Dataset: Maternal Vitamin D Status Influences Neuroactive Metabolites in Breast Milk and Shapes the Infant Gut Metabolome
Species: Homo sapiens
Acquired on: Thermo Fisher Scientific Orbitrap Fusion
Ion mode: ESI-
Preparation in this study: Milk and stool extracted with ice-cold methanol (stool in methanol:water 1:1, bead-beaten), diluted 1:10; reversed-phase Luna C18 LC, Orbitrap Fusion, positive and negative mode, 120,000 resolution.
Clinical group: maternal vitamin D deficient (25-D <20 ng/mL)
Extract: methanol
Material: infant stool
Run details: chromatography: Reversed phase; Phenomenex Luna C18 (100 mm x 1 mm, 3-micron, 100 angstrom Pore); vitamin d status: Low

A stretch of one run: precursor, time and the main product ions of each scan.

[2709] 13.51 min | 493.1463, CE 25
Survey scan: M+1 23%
strong (>30%): 202.0788
medium (5-30%): 202.0500 202.1012
weak (<5%): 101.1346 113.0242 175.0246 193.0352 202.1140 202.8874

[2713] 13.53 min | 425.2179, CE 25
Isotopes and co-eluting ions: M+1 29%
strong (>30%): 202.0788
medium (5-30%): 202.0501 202.1012
weak (<5%): 72.8944 151.0764 202.1076 202.1135 202.8865 230.7791 231.9958 277.1530 336.7147 349.2022 350.2052 355.8555 388.0460 425.2196

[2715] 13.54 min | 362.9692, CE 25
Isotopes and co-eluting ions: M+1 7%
strong (>30%): 202.0788
medium (5-30%): 118.9923 168.9893 202.0500 202.1010 318.9800
weak (<5%): 71.0529 201.0708 202.0444 202.1074 202.1143 202.1192 202.8887 319.9826

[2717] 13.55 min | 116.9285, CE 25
strong (>30%): 99.9255 116.9282
medium (5-30%): 73.0291
weak (<5%): 99.0085

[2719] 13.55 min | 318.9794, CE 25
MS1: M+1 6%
strong (>30%): 168.9893 202.0788 318.9798
medium (5-30%): 118.9923 202.1011 202.1075
weak (<5%): 73.0636 111.0280 148.8462 196.1013 202.1202 202.8231

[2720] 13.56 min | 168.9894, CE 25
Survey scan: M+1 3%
strong (>30%): 168.9893
weak (<5%): 54.9668 56.9245 150.9388

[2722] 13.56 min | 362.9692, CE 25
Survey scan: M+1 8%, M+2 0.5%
strong (>30%): 202.0788
medium (5-30%): 118.9922 168.9894 202.1012 318.9799
weak (<5%): 61.0337 61.9157 90.0352 100.9346 108.0162 152.8073 202.0379 202.1073 202.1136 202.8882 273.2827 319.9825

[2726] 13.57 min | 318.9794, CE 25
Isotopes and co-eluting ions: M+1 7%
strong (>30%): 168.9893 202.0788
medium (5-30%): 118.9923 202.1013 202.1074 318.9800
weak (<5%): 61.9475 135.9789 169.9932 182.0418 202.0432 313.0357

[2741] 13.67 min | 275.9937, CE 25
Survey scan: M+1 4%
strong (>30%): 202.0788
medium (5-30%): 202.0499 202.1012
weak (<5%): 73.9229 101.9406 143.0484 145.9309 201.0708 201.1934 202.1073 202.1138 202.8867

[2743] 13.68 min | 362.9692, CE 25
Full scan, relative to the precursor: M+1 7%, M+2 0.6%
strong (>30%): 202.0788
medium (5-30%): 168.9893 202.0439 202.0500 202.1012 318.9800
weak (<5%): 118.9923 152.9885 202.1074 202.1191 278.9880

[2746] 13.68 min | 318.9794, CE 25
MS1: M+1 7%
strong (>30%): 118.9924 168.9894 202.0788 318.9796
medium (5-30%): 202.0443 202.0499 202.1010
weak (<5%): 98.0752 149.0263 178.9910 201.0710 202.1075 202.1195 202.8877 249.8617 249.8779

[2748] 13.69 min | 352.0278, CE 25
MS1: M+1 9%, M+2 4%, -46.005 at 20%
strong (>30%): 202.0788
medium (5-30%): 102.9485 146.9385 202.0436 202.1011
weak (<5%): 69.9043 118.9438 122.0316 150.9158 150.9326 150.9418 150.9575 164.9312 174.8787 190.9288 201.0706 202.1074 218.0431 218.8687 234.0387 258.1330 262.8585 280.8172 306.0235

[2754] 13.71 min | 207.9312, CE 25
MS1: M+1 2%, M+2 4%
strong (>30%): 202.0788
medium (5-30%): 101.9407 117.9356 145.9307 202.0503 202.1012
weak (<5%): 58.9429 68.9119 72.9184 87.9250 119.8975 162.9831 171.8898 179.9363 187.8934 202.0445 202.1199 202.8875

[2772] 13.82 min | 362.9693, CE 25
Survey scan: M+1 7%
strong (>30%): 202.0788
medium (5-30%): 118.9922 168.9893 202.0500 202.1011 318.9800
weak (<5%): 62.0264 79.1119 112.1451 131.1397 148.1291 202.1138 202.8884

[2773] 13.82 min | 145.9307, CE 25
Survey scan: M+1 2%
strong (>30%): 70.9129 82.8772 83.0497 101.0606 109.0207

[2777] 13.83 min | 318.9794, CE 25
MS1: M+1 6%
strong (>30%): 118.9923 168.9893 202.0788 318.9798
medium (5-30%): 202.1008 202.1074
weak (<5%): 92.8891 150.9395 192.2003 195.0342 197.0910 202.1146 202.8885 207.2484

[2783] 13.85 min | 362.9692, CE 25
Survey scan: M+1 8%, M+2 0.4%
strong (>30%): 202.0788
medium (5-30%): 118.9922 168.9893 202.0500 202.1012 318.9800
weak (<5%): 103.0411 191.8118 201.0711 202.1138 202.8872 237.1477 253.2160 319.9836

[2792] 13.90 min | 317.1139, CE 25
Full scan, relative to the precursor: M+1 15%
strong (>30%): 202.0788
medium (5-30%): 136.0766 202.1012
weak (<5%): 94.0365 136.0403 138.0557 149.0478 201.0710 202.0445 202.1073 202.1194 202.8884 230.1190 255.1141 273.1250 317.1137

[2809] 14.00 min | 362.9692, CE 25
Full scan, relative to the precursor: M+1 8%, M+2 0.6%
strong (>30%): 202.0788
medium (5-30%): 118.9922 168.9893 202.1010 318.9799
weak (<5%): 202.0383 202.1076 202.1135 202.1260 202.8867 255.7287

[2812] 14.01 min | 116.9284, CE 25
strong (>30%): 99.9255 116.9282
medium (5-30%): 73.0291
weak (<5%): 88.9744 99.0085

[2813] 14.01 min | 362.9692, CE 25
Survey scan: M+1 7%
strong (>30%): 202.0788
medium (5-30%): 118.9923 168.9893 202.1011 202.1078 318.9800
weak (<5%): 150.9375 150.9446 150.9528 185.9270 201.0711 202.1201 202.8889 319.9825

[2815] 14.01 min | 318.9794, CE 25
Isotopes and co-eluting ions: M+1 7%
strong (>30%): 168.9893 202.0788 318.9797
medium (5-30%): 118.9923 202.0436 202.1008 202.1076
weak (<5%): 62.9280 92.8827 149.9212 156.1845 169.9930 200.7608 202.1199 218.8501 299.9700

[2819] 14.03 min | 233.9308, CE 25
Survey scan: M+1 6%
strong (>30%): 202.0788
medium (5-30%): 202.1011
weak (<5%): 64.9676 99.9453 143.9352 201.0713 202.1074 202.1201 202.8888

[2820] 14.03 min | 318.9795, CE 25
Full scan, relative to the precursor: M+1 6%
strong (>30%): 168.9893 202.0788
medium (5-30%): 118.9923 202.1011 318.9800
weak (<5%): 150.9384 169.9929 201.0712 202.1075

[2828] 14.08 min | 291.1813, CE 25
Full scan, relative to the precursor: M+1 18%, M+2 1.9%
strong (>30%): 202.0788
medium (5-30%): 202.1013 291.1816
weak (<5%): 86.0990 129.0921 143.1414 145.8558 201.0709 201.9998 202.1073 202.8860 233.1857 273.1710

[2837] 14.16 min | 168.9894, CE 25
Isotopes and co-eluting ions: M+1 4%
strong (>30%): 168.9893
weak (<5%): 95.1302 97.1074 110.8727 163.2074

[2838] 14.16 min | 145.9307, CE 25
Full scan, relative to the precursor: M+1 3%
strong (>30%): 83.0499 101.0605 114.9013

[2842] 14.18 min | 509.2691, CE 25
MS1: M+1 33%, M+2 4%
strong (>30%): 120.0122 202.0788
medium (5-30%): 202.1011 202.1079 366.1750
weak (<5%): 82.9853 95.0492 134.0279 141.0175 161.9125 202.0389 202.0430 202.1130 202.8869 249.2491 304.6790 319.9464 329.7801

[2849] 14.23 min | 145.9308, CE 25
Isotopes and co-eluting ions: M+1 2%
strong (>30%): 58.9585 59.0134 89.8957 102.9486 112.9939 134.1240

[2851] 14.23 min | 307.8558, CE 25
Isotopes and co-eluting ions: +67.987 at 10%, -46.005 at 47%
strong (>30%): 202.0788
medium (5-30%): 202.0504 202.1012 217.8607
weak (<5%): 61.0599 88.0468 173.8708 189.8661 202.0384 202.1075 202.1135 202.8873 263.8673

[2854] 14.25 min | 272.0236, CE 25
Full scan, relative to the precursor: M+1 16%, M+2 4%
strong (>30%): 156.0124 202.0788
medium (5-30%): 202.1012
weak (<5%): 78.9837 92.0502 112.1059 134.1077 159.0548 181.9917 201.9812 202.1073 202.8872 228.0338

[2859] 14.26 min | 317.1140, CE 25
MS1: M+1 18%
strong (>30%): 202.0788
medium (5-30%): 202.0504 202.1012 255.1142
weak (<5%): 69.0949 100.0510 104.0604 134.0607 136.0404 136.0768 201.0705 202.0387 202.0424 202.1074 202.1134 212.1085 224.8508 230.1183 240.0905 256.1169 273.1239 317.1143

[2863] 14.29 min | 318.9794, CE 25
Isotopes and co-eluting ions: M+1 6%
strong (>30%): 168.9893 202.0788 318.9798
medium (5-30%): 118.9924 202.0496 202.1012
weak (<5%): 100.0330 110.1374 123.9266 169.9928 188.1305 202.1140 202.8863 294.2081

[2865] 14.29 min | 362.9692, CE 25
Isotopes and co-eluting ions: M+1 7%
strong (>30%): 168.9893 202.0788
medium (5-30%): 118.9923 202.1011 202.1078 318.9799
weak (<5%): 94.0096 146.8977 169.9923 192.2286 275.7138 319.0010 319.9818

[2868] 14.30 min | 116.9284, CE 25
strong (>30%): 99.9255 116.9282
medium (5-30%): 73.0291
weak (<5%): 51.0689 66.8948 70.0744 71.0497 88.0401 99.0084

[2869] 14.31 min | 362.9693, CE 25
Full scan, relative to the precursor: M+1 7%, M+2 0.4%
strong (>30%): 202.0788
medium (5-30%): 118.9922 168.9893 202.1013 318.9799
weak (<5%): 74.8978 125.8411 126.1187 156.0787 182.8422 195.2388 201.0713 201.9756 202.1073 202.8869 263.8554 318.2481 319.9815 320.1244 326.0641

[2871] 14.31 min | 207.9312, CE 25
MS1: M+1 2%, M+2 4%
strong (>30%): 202.0788
medium (5-30%): 101.9407 145.9307 202.0503 202.1011
weak (<5%): 87.9250 88.9327 103.9201 106.9431 117.9356 121.0363 122.8628 189.0256 201.9307

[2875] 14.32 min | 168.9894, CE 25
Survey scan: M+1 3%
strong (>30%): 168.9893
weak (<5%): 66.3332 66.4851 71.1524 76.5031 95.3051 96.1506 99.4809 130.9709

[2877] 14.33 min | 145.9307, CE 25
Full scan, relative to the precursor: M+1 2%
strong (>30%): 80.9958 83.0500 101.0606

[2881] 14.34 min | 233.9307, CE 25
strong (>30%): 202.0788
medium (5-30%): 99.9453 143.9354 202.1011 202.1073
weak (<5%): 76.0621 98.0045 121.1624 150.9336 202.8865
